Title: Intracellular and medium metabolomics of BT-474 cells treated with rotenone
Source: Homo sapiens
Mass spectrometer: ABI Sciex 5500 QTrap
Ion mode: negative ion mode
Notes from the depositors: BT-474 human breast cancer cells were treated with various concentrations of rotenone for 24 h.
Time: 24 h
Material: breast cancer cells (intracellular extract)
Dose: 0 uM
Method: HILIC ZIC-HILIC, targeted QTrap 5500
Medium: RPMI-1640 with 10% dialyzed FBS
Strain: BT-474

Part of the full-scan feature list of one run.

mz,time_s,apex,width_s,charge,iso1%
408.011,288,6.9e3,3,-,-
408.011,288,2.0e3,3,-,-
78.960,292,1.3e5,3,-,-
408.011,292,4.1e3,5,-,-
78.960,294,2.7e5,3,-,-
78.960,297,3.5e5,3,-,-
408.011,297,2.7e4,3,-,-
78.960,298,4.1e5,4,-,-
408.011,298,2.6e4,4,-,-
78.960,300,3.2e5,4,-,-
408.011,300,2.5e4,7,-,-
408.011,303,2.4e3,10,-,-
78.960,304,1.4e5,4,-,-
78.960,307,4.9e4,4,-,-
408.011,307,2.6e3,9,-,-
87.009,314,2.2e5,21,-,-
78.960,315,1.7e3,4,-,-
272.900,315,5.9e2,4,-,-
78.960,321,1.1e4,6,-,-
408.011,321,2.9e3,4,-,-
408.011,323,4.8e3,4,-,-
408.011,325,8.3e3,4,-,-
78.960,326,3.8e4,3,-,-
78.960,327,4.6e4,4,-,-
78.960,331,1.7e5,3,-,-
408.011,331,6.5e4,7,-,-
408.011,333,1.0e5,4,-,-
78.960,334,2.6e5,3,-,-
408.011,334,9.0e4,6,-,-
78.960,335,2.6e5,3,-,-
408.011,335,1.1e5,9,-,-
78.960,336,2.2e5,6,-,-
408.011,343,2.0e4,8,-,-
78.960,345,2.8e4,4,-,-
78.960,346,1.8e4,4,-,-
408.011,347,6.8e3,4,-,-
408.011,349,4.8e3,6,-,-
78.960,350,1.1e4,5,-,-
408.011,351,2.8e3,5,-,-
78.960,353,9.8e3,4,-,-
120.012,355,2.9e4,35,-,-
78.960,356,8.2e3,5,-,-
408.011,357,1.6e3,5,-,-
78.960,362,1.2e4,4,-,-
408.011,362,2.7e3,7,-,-
79.957,363,1.6e3,8,-,-
408.011,364,4.2e3,5,-,-
272.900,367,8.6e5,11,-,-
78.960,368,9.2e4,8,-,-
78.960,369,7.4e4,8,-,-
408.011,373,1.5e4,7,-,-
88.040,374,3.4e6,5,-,-
87.009,374,5.7e4,14,-,-
408.011,374,3.2e4,5,-,-
78.960,376,7.7e3,5,-,-
88.040,378,4.4e6,6,-,-
78.960,378,1.7e5,4,-,-
408.011,378,8.9e4,11,-,-
78.960,379,2.4e5,10,-,-
408.011,380,1.0e5,10,-,-
88.040,382,3.9e6,5,-,-
102.056,383,1.3e7,13,-,-
128.035,383,7.3e6,11,-,-
88.040,384,1.9e6,4,-,-
79.957,388,1.2e7,12,-,-
88.040,397,6.5e6,7,-,-
115.004,397,2.0e6,11,-,-
88.040,399,6.0e6,11,-,-
87.009,401,1.5e4,12,-,-
78.960,403,3.9e3,5,-,-
115.004,404,6.4e5,4,-,-
78.960,404,4.8e3,5,-,-
71.014,405,7.4e4,5,-,-
78.960,408,5.7e3,4,-,-
408.011,409,1.2e3,9,-,-
73.033,412,6.9e5,10,-,-
99.009,412,8.3e4,10,-,-
71.014,414,4.4e4,8,-,-
88.040,417,3.7e5,6,-,-
408.011,420,2.0e3,5,-,-
88.040,421,2.2e5,5,-,-
115.004,425,1.3e4,8,-,-
78.960,425,2.8e3,5,-,-
78.960,429,4.2e3,5,-,-
408.011,430,1.9e3,9,-,-
120.012,431,2.3e5,9,-,-
74.007,431,5.7e4,9,-,-
78.960,431,5.4e3,5,-,-
120.012,434,1.3e4,17,-,-
78.960,434,5.9e3,5,-,-
78.960,436,5.1e3,9,-,-
115.004,446,8.0e6,10,-,-
71.014,446,3.5e6,11,-,-
71.014,448,8.1e5,10,-,-
408.011,454,3.2e3,13,-,-
408.011,457,3.4e3,8,-,-
78.960,463,1.4e3,6,-,-
408.011,475,7.0e3,4,-,-
78.960,475,1.9e3,5,-,-
426.020,476,5.2e3,9,-,-
